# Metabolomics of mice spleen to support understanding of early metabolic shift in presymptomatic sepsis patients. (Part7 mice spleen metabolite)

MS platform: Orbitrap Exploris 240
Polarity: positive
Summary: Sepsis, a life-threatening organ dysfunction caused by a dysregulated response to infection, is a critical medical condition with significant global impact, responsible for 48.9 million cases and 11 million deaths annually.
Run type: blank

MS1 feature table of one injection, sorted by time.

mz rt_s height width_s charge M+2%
129.055 300 2.3e4 8 - -
417.840 300 2.6e4 40 - -
166.072 300 2.5e4 17 - -
264.123 300 1.8e4 7 - -
267.232 300 1.5e4 14 - -
103.979 301 4.9e4 117 - -
151.985 301 1.9e4 13 - -
130.965 301 1.5e4 6 - -
194.129 301 1.5e4 5 - -
98.060 302 3.9e4 139 - -
156.138 302 2.9e4 19 - -
213.185 302 1.7e4 8 - -
282.222 302 1.6e4 45 - -
280.888 303 1.6e4 11 - -
86.060 303 8.1e4 81 - -
199.128 303 6.4e4 3 - -
282.170 303 5.8e4 8 - -
200.184 303 2.1e4 82 - -
98.079 303 2.0e4 17 - -
172.170 303 1.9e4 11 - -
444.807 303 1.5e4 4 - -
489.783 303 1.5e4 4 - -
181.107 304 3.3e4 14 - -
137.046 304 2.8e4 5 - -
480.836 304 1.5e4 16 - -
279.093 305 1.7e4 7 - -
332.861 305 1.6e4 5 - -
227.128 305 3.2e4 116 - -
119.019 305 2.4e4 75 - -
155.082 305 1.9e4 77 - -
224.122 306 1.2e5 32 1 -
521.773 306 2.1e4 70 - -
187.097 306 1.9e4 20 - -
383.801 306 1.6e4 14 - -
391.284 306 1.6e4 16 - -
160.990 307 3.0e4 6 - -
179.000 307 2.6e4 4 - -
149.074 307 1.9e4 7 - -
466.723 307 1.7e4 32 - -
144.983 308 1.5e4 16 - -
227.201 308 1.8e4 17 - -
103.039 308 1.8e4 25 - -
113.096 308 1.7e4 7 - -
503.822 308 1.6e4 7 - -
143.107 308 1.6e4 15 - -
140.071 308 1.5e4 38 - -
149.961 309 1.0e5 138 - -
90.063 309 2.1e4 9 - -
566.718 309 1.9e4 68 - -
230.890 309 1.7e4 19 - -
158.118 309 1.6e4 23 - -
583.745 309 1.5e4 18 - -
217.106 310 2.3e4 4 - -
577.708 310 1.8e4 84 - -
93.980 310 1.6e4 12 - -
336.931 310 1.6e4 7 - -
266.912 310 1.5e4 9 - -
127.112 310 1.5e4 8 - -
284.099 310 1.5e4 4 - -
114.066 310 7.6e4 60 - -
212.149 310 2.4e4 3 - -
205.107 310 1.7e4 11 - -
305.179 310 1.5e4 12 - -
187.155 311 5.3e4 6 - -
297.062 311 2.6e4 4 - -
431.778 312 3.0e4 77 - -
129.053 312 2.6e4 18 - -
182.058 312 2.4e4 12 - -
283.174 312 2.4e4 24 - -
138.055 312 1.6e4 8 - -
394.831 312 1.6e4 13 - -
236.128 312 2.9e5 10 1 -
173.029 312 3.8e4 63 - -
95.086 312 3.1e4 114 - -
83.049 312 2.3e4 41 - -
182.009 312 2.1e4 244 - -
420.319 312 2.0e4 93 - -
151.061 312 1.8e4 36 - -
172.133 312 1.7e4 12 - -
224.143 313 2.0e4 33 - -
94.065 313 1.9e4 19 - -
176.092 313 1.9e4 7 - -
189.978 313 1.7e4 19 - -
89.060 314 3.9e5 12 - -
133.086 314 1.0e5 12 - -
186.149 314 2.1e4 11 - -
168.123 315 7.8e4 10 - -
97.065 315 2.0e4 45 - -
166.050 315 1.9e4 22 - -
346.009 315 1.8e4 9 - -
173.078 315 1.0e5 11 - -
328.321 315 1.7e4 11 - -
264.159 316 6.4e4 4 - -
254.160 316 2.7e4 23 - -
495.741 316 2.6e4 76 - -
84.081 316 2.3e4 85 - -
206.102 316 2.2e4 7 - -
444.808 316 1.8e4 13 - -
187.144 316 1.7e4 14 - -
141.066 316 1.6e4 8 - -
165.031 317 2.9e5 9 1 -
127.015 317 3.1e4 7 - -
326.269 317 2.7e4 87 - -
137.036 317 1.9e4 6 - -
240.144 318 1.2e5 7 - -
261.073 318 3.8e4 22 - -
270.116 318 2.3e4 3 - -
134.997 318 2.0e4 42 - -
258.251 318 1.6e4 9 - -
131.070 318 1.2e5 9 - -
152.057 318 1.1e5 6 - -
149.081 318 9.0e4 23 - -
115.037 318 4.5e4 37 - -
129.055 318 2.3e4 15 - -
103.075 318 2.0e4 35 - -
157.086 318 1.8e4 16 - -
365.105 318 1.7e4 15 - -
185.128 318 1.7e4 6 - -
270.279 318 1.5e4 6 - -
184.060 319 3.7e4 14 - -
272.258 319 1.8e4 30 - -
177.993 319 1.8e4 5 - -
158.118 319 1.7e4 17 - -
203.053 320 1.8e4 13 - -
122.096 320 8.9e4 9 - -
106.086 320 2.7e4 83 - -
262.103 320 2.4e4 4 - -
90.977 320 2.0e4 32 - -
95.049 320 1.7e4 7 - -
380.815 320 1.7e4 4 - -
160.097 321 1.7e4 14 - -
175.096 322 2.6e4 34 - -
376.820 322 1.9e4 40 - -
139.075 322 1.9e4 11 - -
265.253 322 1.7e4 4 - -
267.885 322 1.5e4 9 - -
130.965 322 1.5e4 9 - -
186.076 323 3.7e4 14 - -
481.817 323 2.9e4 31 - -
155.118 323 1.9e4 5 - -
483.816 323 1.7e4 4 - -
166.123 323 1.6e4 10 - -
124.097 323 1.6e4 9 - -
305.179 323 1.5e4 14 - -
250.144 323 2.9e5 6 1 -
269.211 323 2.0e4 244 - -
202.107 323 1.7e4 4 - -
158.974 323 1.5e4 4 - -
151.972 323 1.5e4 9 - -
276.108 324 1.6e5 10 1 -
332.860 324 1.9e4 13 - -
151.985 324 1.8e4 14 - -
364.834 324 1.6e4 25 - -
167.972 325 2.7e4 70 - -
167.082 325 1.5e4 11 - -
336.894 325 1.5e4 6 - -
314.850 325 6.5e4 64 - -
132.138 325 4.4e4 12 - -
247.115 325 3.9e4 7 - -
184.133 325 2.2e4 8 - -
138.055 325 2.0e4 13 - -
168.920 325 2.0e4 30 - -
163.097 325 1.9e4 4 - -
280.888 325 1.6e4 12 - -
104.107 325 1.6e4 10 - -
187.144 325 1.6e4 8 - -
268.104 326 3.8e5 6 1 -
224.113 326 2.0e4 29 - -
382.837 326 1.8e4 18 - -
98.079 326 1.7e4 12 - -
517.778 327 4.2e4 41 - -
71.049 327 3.0e4 50 - -
85.065 327 2.8e4 20 - -
185.092 328 2.7e4 13 - -
71.086 328 2.6e4 119 - -
170.129 328 2.4e4 7 - -
386.780 328 2.0e4 40 - -
183.113 328 1.9e4 4 - -
101.096 328 1.8e4 58 - -
125.107 328 1.8e4 8 - -
467.746 328 1.6e4 7 - -
282.170 328 4.0e4 4 - -
138.128 328 3.8e4 25 - -
236.072 328 3.1e4 44 - -
296.899 328 2.5e4 34 - -
115.095 328 2.5e4 124 - -
167.107 328 1.9e4 17 - -
485.830 328 1.8e4 9 - -
532.710 328 1.5e4 17 - -
278.889 329 4.9e4 54 - -
243.123 329 2.0e4 45 - -
158.974 329 1.7e4 3 - -
252.109 330 3.5e5 6 1 -
239.149 330 2.5e5 3 - -
256.175 330 1.8e5 3 - -
136.062 330 1.0e5 8 - -
172.097 330 2.5e4 11 - -
175.134 331 2.2e5 3 - -
305.080 331 5.9e4 3 - -
468.164 331 5.7e4 3 - -
264.032 331 4.8e4 3 - -
131.951 331 3.5e4 88 - -
145.967 331 3.5e4 103 - -
243.195 331 3.2e4 144 - -
85.101 331 2.8e4 146 - -
146.974 331 2.5e4 33 - -
267.232 331 2.4e4 12 - -
126.118 332 3.6e5 3 - -
347.266 332 3.4e5 3 - -
138.093 332 2.5e5 3 - -
596.295 332 2.5e5 3 - -
595.288 332 1.9e5 3 - -
109.092 332 1.9e5 3 - -
446.182 332 1.5e5 3 - -
291.064 332 1.3e5 3 - -
136.081 332 1.3e5 3 - -
423.167 332 1.1e5 3 - -
113.087 332 1.0e5 3 - -
674.239 332 1.0e5 3 - -
129.128 332 9.5e4 3 - -
315.064 332 9.1e4 3 - -
258.089 332 8.6e4 3 - -
296.043 332 8.6e4 5 - -
130.138 332 8.4e4 3 - -
156.126 332 8.0e4 3 - -
447.188 332 7.8e4 3 - -
437.161 332 7.5e4 3 - -
273.054 332 7.2e4 4 - -
108.086 332 7.1e4 3 - -
272.066 332 7.0e4 3 - -
155.097 332 7.0e4 3 - -
110.098 332 6.7e4 3 - -
391.012 332 5.1e4 4 - -
201.123 332 3.7e4 10 - -
163.112 332 3.4e4 37 - -
172.141 332 3.3e4 13 - -
119.086 332 3.2e4 57 - -
125.071 332 2.5e4 115 - -
172.124 332 1.5e5 3 - -
195.112 332 1.1e5 3 - -
391.997 332 1.1e5 3 - -
569.097 332 6.6e4 3 - -
519.916 332 6.2e4 4 - -
406.012 332 4.7e4 4 - -
277.201 332 3.9e4 129 - -
405.004 332 3.6e4 3 - -
169.097 332 3.4e4 11 - -
99.055 332 2.9e4 104 - -
132.066 332 2.8e4 159 - -
365.105 332 2.3e4 11 - -
503.944 332 2.2e4 3 - -
171.113 332 2.1e4 5 - -
265.079 333 1.2e5 4 - -
441.973 333 6.5e4 4 - -
127.050 333 5.6e4 6 - -
169.134 333 3.7e4 3 - -
209.102 334 2.4e5 4 - -
177.956 334 2.8e4 36 - -
208.133 335 2.8e5 5 1 -
231.084 335 7.5e4 4 - -
163.096 335 6.4e4 4 - -
191.091 335 4.9e4 4 - -
127.075 335 2.3e4 5 - -
240.144 335 2.1e4 14 - -
103.039 335 2.1e4 4 - -
170.081 335 1.7e4 6 - -
247.115 336 6.9e4 4 - -
269.211 336 2.2e4 17 - -
99.080 336 1.6e4 9 - -
196.133 336 2.0e4 3 - -
127.039 336 1.8e4 3 - -
222.149 337 2.4e5 4 1 -
241.155 337 6.1e4 6 - -
164.948 337 2.5e4 25 - -
223.144 337 2.1e4 4 - -
297.242 337 1.8e4 9 - -
177.076 337 1.5e4 4 - -
124.097 337 1.5e4 4 - -
264.159 338 1.4e5 4 - -
226.134 338 2.4e4 34 - -
93.055 338 1.5e4 6 - -
363.790 339 4.6e4 66 - -
400.800 339 2.2e4 23 - -
467.746 339 1.8e4 5 - -
233.102 339 1.8e4 5 - -
128.143 339 4.3e4 7 - -
330.170 339 2.3e4 4 - -
277.881 339 1.7e4 6 - -
219.174 339 1.5e4 11 - -
302.196 340 1.2e5 3 - -
136.112 340 7.8e4 11 - -
265.889 340 4.0e4 70 - -
417.840 340 2.4e4 21 - -
521.773 340 2.1e4 8 - -
155.081 340 1.8e4 9 - -
283.900 340 1.7e4 9 - -
141.066 340 1.5e4 8 - -
127.075 341 4.2e4 6 - -
381.800 341 3.8e4 48 - -
135.102 341 2.8e4 12 - -
158.081 341 2.3e4 90 - -
130.032 341 2.1e4 26 - -
171.169 341 2.0e4 14 - -
192.123 341 1.9e4 18 - -
123.117 341 1.9e4 6 - -
224.142 341 1.8e4 16 - -
187.096 341 1.6e4 7 - -
177.112 341 2.2e5 3 - -
217.105 341 2.1e5 4 - -
212.149 341 4.7e4 4 - -
462.825 341 2.5e4 24 - -
261.893 341 2.3e4 23 - -
152.100 341 2.0e4 18 - -
138.055 341 1.9e4 19 - -
332.860 341 1.6e4 6 - -
263.196 342 3.1e4 5 - -
227.201 343 1.8e4 5 - -
162.112 343 1.7e4 32 - -
174.076 343 1.6e4 7 - -
129.055 344 1.8e4 13 - -
180.102 344 1.8e4 16 - -
326.269 344 2.4e4 16 - -
355.288 344 2.2e4 26 - -
250.144 345 8.5e4 10 - -
79.956 345 5.1e4 56 - -
179.091 345 4.2e4 8 - -
262.877 345 2.5e4 37 - -
165.031 345 1.9e4 23 - -
127.039 345 1.6e4 5 - -
300.202 346 3.4e5 3 - -
283.175 346 2.1e5 3 - -
73.028 346 4.2e4 14 - -
115.095 346 2.5e4 36 - -
167.972 346 2.4e4 35 - -
127.087 346 2.1e4 24 - -
161.981 346 1.9e4 14 - -
141.066 346 1.7e4 4 - -
164.128 346 1.7e4 10 - -
281.912 346 5.5e4 147 - -
122.974 346 3.5e4 117 - -
177.993 346 2.3e4 30 - -
484.828 347 6.9e4 35 - -
664.785 347 4.2e4 4 2 -
422.804 347 3.7e4 71 - -
481.817 347 3.5e4 70 - -
96.982 347 2.6e4 35 - -
521.720 347 2.2e4 18 - -
282.170 347 2.1e4 21 - -
364.834 347 2.1e4 22 - -
143.107 347 2.0e4 14 - -
328.321 347 1.7e4 6 - -
168.095 347 1.6e4 5 - -
109.065 347 1.5e4 6 - -
485.811 348 6.7e4 37 - -
220.133 348 5.5e4 11 - -
467.801 348 4.6e4 38 - -
173.165 348 3.9e4 3 - -
336.803 348 2.4e4 33 - -
566.718 348 2.0e4 11 - -
336.895 348 1.7e4 5 - -
121.101 348 1.5e4 4 - -
331.889 348 1.5e4 18 - -
286.186 349 5.0e4 5 - -
291.142 349 4.7e4 4 - -
470.812 349 3.8e4 39 - -
220.118 349 2.5e4 6 - -
184.097 349 2.1e4 14 - -
185.081 349 1.8e4 9 - -
190.988 349 1.7e4 6 - -
466.817 349 1.7e4 15 - -
431.819 349 5.0e4 30 - -
266.873 349 2.3e4 24 - -
200.128 349 2.2e4 9 - -
420.319 349 2.0e4 22 - -
454.767 349 1.8e4 12 - -
202.107 350 3.2e4 12 - -
233.102 350 2.7e4 3 - -
206.139 351 1.8e5 4 1 -
263.889 351 1.5e5 103 - -
318.792 351 4.0e4 63 - -
185.128 351 2.3e4 27 - -
228.121 351 2.2e4 4 - -
165.112 351 7.2e4 6 - -
175.096 351 4.1e4 27 - -
284.134 351 3.6e4 3 - -
336.931 351 1.9e4 19 - -
145.097 351 1.9e4 4 - -
277.881 351 1.9e4 16 - -
181.072 352 4.4e4 4 - -
139.965 352 2.6e4 34 - -
271.227 352 2.1e4 25 - -
155.081 352 2.0e4 9 - -
81.954 353 2.8e4 33 - -
227.201 353 1.9e4 13 - -
252.109 354 1.7e5 4 - -
312.181 354 3.7e4 3 - -
264.159 354 3.0e4 4 - -
94.065 354 2.5e4 28 - -
370.295 354 2.5e4 39 - -
256.263 354 2.1e4 21 - -
